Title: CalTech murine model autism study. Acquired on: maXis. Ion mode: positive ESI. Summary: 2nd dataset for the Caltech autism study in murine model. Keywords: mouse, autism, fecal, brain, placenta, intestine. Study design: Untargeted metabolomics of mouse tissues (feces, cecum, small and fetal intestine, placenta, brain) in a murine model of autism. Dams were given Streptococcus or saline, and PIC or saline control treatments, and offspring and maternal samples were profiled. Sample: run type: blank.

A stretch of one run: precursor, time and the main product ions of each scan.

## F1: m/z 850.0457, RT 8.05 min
>50%	808.0019
15-50%	809.0050, 850.0442
<15%	102.0507, 471.9528, 543.9597, 655.9844, 675.9880, 761.4697, 808.4140

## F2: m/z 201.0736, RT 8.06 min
>50%	201.0729
15-50%	98.9757, 176.0252, 177.9791, 195.0123
<15%	116.9820, 118.9336, 119.0846, 176.9789, 188.0683

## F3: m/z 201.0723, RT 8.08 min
>50%	201.0744
15-50%	116.9843, 158.0139, 177.0912, 177.9785
<15%	105.0689, 149.0375, 177.0308, 184.0632, 198.0960

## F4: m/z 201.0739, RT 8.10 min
>50%	201.0723
15-50%	133.9643, 173.9838, 188.1245
<15%	153.0613, 155.0803, 158.9821, 177.9644, 190.1022, 199.0618

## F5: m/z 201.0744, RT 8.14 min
>50%	201.0718
<15%	114.0305, 143.0482, 158.9327, 158.9790, 176.9897, 177.0139, 182.9664, 190.9252, 195.0223

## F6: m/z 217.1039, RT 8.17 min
>50%	217.1031
<15%	98.9731, 133.9325, 134.9409, 139.0043, 143.9943, 151.9354, 153.9368, 193.1141, 194.9876

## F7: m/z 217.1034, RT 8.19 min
>50%	217.1041
<15%	130.9988, 133.9297, 138.0214, 151.9422, 168.1064, 174.9021, 174.9572, 176.1095, 195.0213

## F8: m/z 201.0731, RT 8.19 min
>50%	201.0733
15-50%	98.9788, 177.9784, 178.0780
<15%	85.0652, 102.0928, 136.9527, 159.8885, 195.1284, 196.8499

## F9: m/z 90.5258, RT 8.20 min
>50%	88.0218
15-50%	79.0173, 87.0053
<15%	77.9988, 89.0192

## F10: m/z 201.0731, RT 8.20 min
>50%	201.0724
15-50%	98.9755, 132.9935, 159.9688, 177.9842, 182.9590, 195.0164
<15%	157.9800, 169.0662, 197.0006

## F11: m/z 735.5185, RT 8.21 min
>50%	563.5009
15-50%	184.0730, 564.5052, 732.5540, 733.5569
<15%	185.0780, 239.2384, 325.2669, 565.5083, 659.0621

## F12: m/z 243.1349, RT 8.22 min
>50%	243.1346
<15%	95.0868, 114.9542, 135.0556, 146.1635, 159.9944, 177.9590, 190.9993, 195.9994, 227.2017
